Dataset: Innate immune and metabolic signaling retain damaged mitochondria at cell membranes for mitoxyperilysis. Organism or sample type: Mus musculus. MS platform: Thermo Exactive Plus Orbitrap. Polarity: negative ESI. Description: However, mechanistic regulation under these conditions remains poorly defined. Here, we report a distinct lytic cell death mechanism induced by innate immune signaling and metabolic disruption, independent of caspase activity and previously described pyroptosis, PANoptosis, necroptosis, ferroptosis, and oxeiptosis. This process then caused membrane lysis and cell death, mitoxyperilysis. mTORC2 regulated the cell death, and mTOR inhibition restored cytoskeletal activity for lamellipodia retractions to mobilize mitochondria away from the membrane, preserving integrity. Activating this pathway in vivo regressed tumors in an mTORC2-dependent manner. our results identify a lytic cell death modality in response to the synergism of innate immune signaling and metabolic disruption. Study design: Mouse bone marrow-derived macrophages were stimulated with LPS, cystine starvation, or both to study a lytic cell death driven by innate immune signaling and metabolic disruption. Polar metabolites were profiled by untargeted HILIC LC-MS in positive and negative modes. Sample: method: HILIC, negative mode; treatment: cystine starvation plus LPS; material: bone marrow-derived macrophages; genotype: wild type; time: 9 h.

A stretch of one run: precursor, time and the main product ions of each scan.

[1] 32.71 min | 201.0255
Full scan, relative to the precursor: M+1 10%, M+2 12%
59.013=999 / 157.036=75 / 201.026=63

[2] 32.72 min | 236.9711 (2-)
59.013=679 / 78.959=54 / 133.968=56 / 176.971=191 / 194.982=999

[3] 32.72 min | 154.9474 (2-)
51.235=10 / 54.319=8 / 55.150=7 / 61.435=8 / 61.866=7 / 65.350=7 / 65.813=6 / 71.406=7 / 71.553=7 / 72.993=40 / 74.959=7 / 76.644=8 / 81.316=10 / 84.564=9 / 87.080=9 / 112.498=11 / 139.893=10 / 154.947=999 / 172.958=65

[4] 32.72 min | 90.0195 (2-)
51.883=214 / 52.202=184 / 53.606=183 / 55.284=249 / 56.927=222 / 61.485=232 / 64.370=233 / 64.867=237 / 74.146=281 / 79.154=268 / 81.007=295 / 90.020=999 / 92.757=277

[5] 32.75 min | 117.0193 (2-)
73.029=999 / 99.009=81 / 117.019=243

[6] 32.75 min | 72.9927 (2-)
57.893=8 / 64.038=7 / 65.448=7 / 72.993=999 / 76.929=7 / 82.600=9

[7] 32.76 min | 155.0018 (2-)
54.231=188 / 59.013=257 / 59.140=178 / 59.234=180 / 68.336=178 / 72.993=384 / 74.945=199 / 78.934=186 / 79.254=197 / 84.618=200 / 96.883=185 / 97.584=176 / 99.009=198 / 108.796=203 / 119.634=198 / 121.624=186 / 129.897=227 / 130.729=195 / 160.502=207 / 162.011=206 / 169.159=201 / 172.958=999

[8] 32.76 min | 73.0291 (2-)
57.458=10 / 57.888=7 / 58.651=7 / 60.486=7 / 62.065=8 / 73.029=999 / 79.920=8 / 83.185=9

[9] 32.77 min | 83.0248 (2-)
52.143=34 / 53.078=37 / 53.211=34 / 65.014=200 / 68.968=38 / 74.385=38 / 81.136=43 / 83.025=999 / 94.381=49

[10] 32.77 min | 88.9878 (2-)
59.013=999 / 60.993=455 / 65.023=42 / 88.988=296 / 101.029=41

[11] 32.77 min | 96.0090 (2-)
51.231=49 / 52.019=393 / 54.155=57 / 55.373=45 / 63.809=47 / 65.725=53 / 66.285=50 / 68.014=314 / 68.179=47 / 74.349=54 / 77.871=51 / 77.969=574 / 78.959=73 / 83.620=54 / 96.009=999 / 101.231=52 / 103.538=56 / 105.284=72

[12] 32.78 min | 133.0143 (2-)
59.013=44 / 71.013=431 / 72.993=110 / 89.024=81 / 115.004=999 / 133.014=446

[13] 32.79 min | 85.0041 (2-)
50.839=10 / 54.190=11 / 54.340=11 / 57.993=100 / 60.211=10 / 64.759=9 / 69.592=11 / 77.479=10 / 80.135=10 / 85.004=999 / 91.545=10 / 92.872=13 / 97.663=10 / 100.281=13 / 101.363=12 / 104.478=11 / 104.941=12

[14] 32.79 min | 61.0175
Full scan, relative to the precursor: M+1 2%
60.988=76 / 60.993=34 / 61.018=999

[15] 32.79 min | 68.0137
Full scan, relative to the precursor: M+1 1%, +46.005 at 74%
50.003=575 / 68.014=999

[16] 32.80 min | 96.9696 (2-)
78.959=999 / 96.970=217

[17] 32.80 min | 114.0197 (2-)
52.019=158 / 72.993=203 / 96.009=999 / 114.020=97

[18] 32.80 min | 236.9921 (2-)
59.013=619 / 133.968=59 / 176.971=108 / 194.982=999

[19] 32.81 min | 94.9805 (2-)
76.970=999 / 94.981=590

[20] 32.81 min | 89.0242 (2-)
59.013=999 / 60.993=452 / 89.024=680

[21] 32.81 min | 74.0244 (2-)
57.041=29 / 57.635=25 / 57.993=545 / 58.005=80 / 62.393=28 / 74.024=999 / 75.987=31

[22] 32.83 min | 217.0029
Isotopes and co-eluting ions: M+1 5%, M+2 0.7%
59.013=999 / 174.993=439 / 217.003=64

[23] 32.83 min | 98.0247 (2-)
54.472=5 / 57.244=5 / 57.255=6 / 69.547=5 / 71.013=8 / 77.102=6 / 80.588=8 / 98.025=999 / 100.122=6 / 101.307=6 / 104.601=6

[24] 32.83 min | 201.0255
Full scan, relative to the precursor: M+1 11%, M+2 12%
59.013=999 / 157.036=80 / 159.015=43 / 201.026=65

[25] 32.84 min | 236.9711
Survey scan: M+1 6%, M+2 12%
59.013=755 / 78.959=69 / 133.968=49 / 152.971=43 / 176.971=231 / 177.958=43 / 194.982=999

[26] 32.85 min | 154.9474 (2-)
50.924=8 / 50.999=8 / 56.393=9 / 57.200=8 / 59.013=12 / 71.553=9 / 71.923=8 / 72.993=11 / 73.990=8 / 74.217=9 / 84.045=12 / 90.076=8 / 90.296=9 / 99.192=10 / 106.888=9 / 127.417=11 / 135.433=9 / 137.118=10 / 154.947=999 / 159.177=14 / 172.958=80

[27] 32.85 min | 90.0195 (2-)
58.456=423 / 58.459=411 / 60.006=460 / 71.115=479 / 77.823=415 / 85.282=553 / 85.884=449 / 90.019=999 / 91.632=805 / 92.348=434 / 96.892=445 / 104.094=514

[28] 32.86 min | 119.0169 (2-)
59.013=22 / 60.975=16 / 73.029=27 / 75.008=26 / 76.970=358 / 94.981=180 / 101.006=28 / 117.002=24 / 119.017=999

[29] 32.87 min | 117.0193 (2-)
73.029=999 / 99.009=95 / 117.019=247

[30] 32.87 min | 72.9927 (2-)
72.993=999 / 87.013=6 / 87.030=7 / 87.153=7 / 88.190=7 / 88.402=8 / 89.926=7 / 89.968=6

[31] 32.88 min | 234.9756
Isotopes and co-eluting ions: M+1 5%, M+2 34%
59.013=999 / 131.973=100 / 175.962=58

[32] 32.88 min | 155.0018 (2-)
53.315=122 / 55.613=146 / 59.013=739 / 60.984=134 / 62.276=146 / 66.154=156 / 66.358=140 / 72.993=371 / 74.596=195 / 78.266=140 / 82.371=158 / 83.132=162 / 84.045=186 / 94.491=153 / 108.931=148 / 117.143=158 / 120.063=157 / 120.630=150 / 141.343=171 / 158.043=184 / 172.958=999

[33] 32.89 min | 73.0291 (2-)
56.240=8 / 57.029=8 / 59.168=9 / 65.138=7 / 65.211=7 / 66.964=8 / 73.029=999

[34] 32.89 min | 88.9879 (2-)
56.644=43 / 59.013=999 / 60.993=532 / 88.988=266 / 102.821=48

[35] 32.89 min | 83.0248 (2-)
54.646=32 / 65.014=250 / 68.001=55 / 72.031=33 / 80.748=35 / 81.034=48 / 83.025=999 / 96.507=38 / 98.156=36

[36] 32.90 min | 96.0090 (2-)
51.018=57 / 52.019=291 / 56.984=39 / 59.229=38 / 63.308=41 / 65.321=49 / 67.843=52 / 68.014=249 / 72.819=57 / 77.969=440 / 96.009=999 / 100.062=49 / 110.171=48

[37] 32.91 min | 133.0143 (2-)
59.013=45 / 71.013=451 / 72.993=100 / 89.024=67 / 115.004=999 / 133.014=442

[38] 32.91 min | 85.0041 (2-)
54.650=9 / 57.993=125 / 60.988=10 / 63.919=10 / 85.004=999 / 86.740=9

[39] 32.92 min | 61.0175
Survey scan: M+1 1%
60.988=78 / 60.993=39 / 61.018=999

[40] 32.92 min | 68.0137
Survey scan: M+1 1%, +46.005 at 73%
50.003=576 / 65.998=24 / 68.014=999

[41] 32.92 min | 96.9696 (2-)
78.959=999 / 96.970=207

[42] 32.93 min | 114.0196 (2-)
52.019=148 / 72.009=41 / 72.993=201 / 96.009=999 / 114.020=134

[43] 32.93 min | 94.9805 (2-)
76.970=999 / 94.981=595

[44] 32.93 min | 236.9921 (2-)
59.013=813 / 78.959=54 / 133.968=71 / 176.971=183 / 177.958=52 / 194.982=999

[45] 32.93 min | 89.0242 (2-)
50.502=44 / 59.013=999 / 60.093=40 / 60.871=48 / 60.993=573 / 64.125=45 / 67.162=50 / 75.551=46 / 89.024=812 / 90.561=46 / 99.211=60

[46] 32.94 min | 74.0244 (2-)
52.059=23 / 55.913=25 / 57.993=543 / 58.005=126 / 58.133=22 / 59.714=25 / 60.573=27 / 67.045=27 / 70.159=27 / 74.024=999 / 75.969=31

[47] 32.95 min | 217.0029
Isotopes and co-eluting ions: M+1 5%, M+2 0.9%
59.013=999 / 174.993=412 / 217.003=63

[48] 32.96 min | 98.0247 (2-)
51.146=6 / 52.618=5 / 53.947=6 / 56.070=7 / 58.158=6 / 60.589=6 / 62.159=6 / 67.897=6 / 69.468=6 / 71.013=6 / 73.519=6 / 90.928=7 / 98.025=999 / 106.284=7

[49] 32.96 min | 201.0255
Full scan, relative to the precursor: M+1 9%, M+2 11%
59.013=999 / 157.036=82 / 159.015=41 / 201.026=78

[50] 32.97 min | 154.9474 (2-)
53.452=7 / 53.670=7 / 55.297=7 / 55.782=8 / 56.658=7 / 57.408=9 / 57.515=8 / 59.013=41 / 59.433=7 / 63.885=7 / 72.993=35 / 84.045=9 / 110.534=8 / 128.035=11 / 131.327=10 / 138.306=10 / 150.448=9 / 154.947=999 / 172.958=62

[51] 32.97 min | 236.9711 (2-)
59.013=691 / 78.959=43 / 133.968=59 / 176.971=111 / 177.958=56 / 194.982=999

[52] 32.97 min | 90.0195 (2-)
51.496=146 / 51.805=147 / 61.861=173 / 64.430=177 / 72.285=189 / 90.019=999

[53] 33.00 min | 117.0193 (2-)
73.029=999 / 99.009=95 / 117.019=239

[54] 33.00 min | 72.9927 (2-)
51.718=6 / 56.676=6 / 58.145=8 / 66.749=7 / 72.993=999 / 75.555=8

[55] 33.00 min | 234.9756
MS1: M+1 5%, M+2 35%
59.013=999 / 131.973=98 / 175.963=58

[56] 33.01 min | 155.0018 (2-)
50.715=159 / 59.013=384 / 70.275=150 / 72.304=185 / 72.801=163 / 76.472=167 / 78.441=162 / 78.958=150 / 84.045=166 / 95.848=165 / 97.298=164 / 172.958=999

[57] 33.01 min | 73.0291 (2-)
54.720=8 / 56.623=7 / 60.300=8 / 71.500=10 / 73.029=999 / 74.763=12 / 74.769=9 / 75.724=8 / 79.039=8

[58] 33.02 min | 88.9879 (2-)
59.013=999 / 60.993=520 / 82.858=40 / 84.720=41 / 88.988=277

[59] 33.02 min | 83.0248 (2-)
50.559=36 / 53.504=33 / 56.685=34 / 58.630=35 / 60.888=32 / 64.673=34 / 65.014=160 / 65.998=46 / 66.016=37 / 69.808=31 / 70.900=34 / 83.025=999 / 84.641=34

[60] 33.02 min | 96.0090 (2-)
52.019=492 / 55.111=44 / 56.946=54 / 58.439=52 / 66.529=48 / 67.435=49 / 67.928=51 / 68.014=379 / 68.164=50 / 74.277=57 / 74.668=57 / 77.969=369 / 96.009=999 / 102.529=51 / 105.421=60
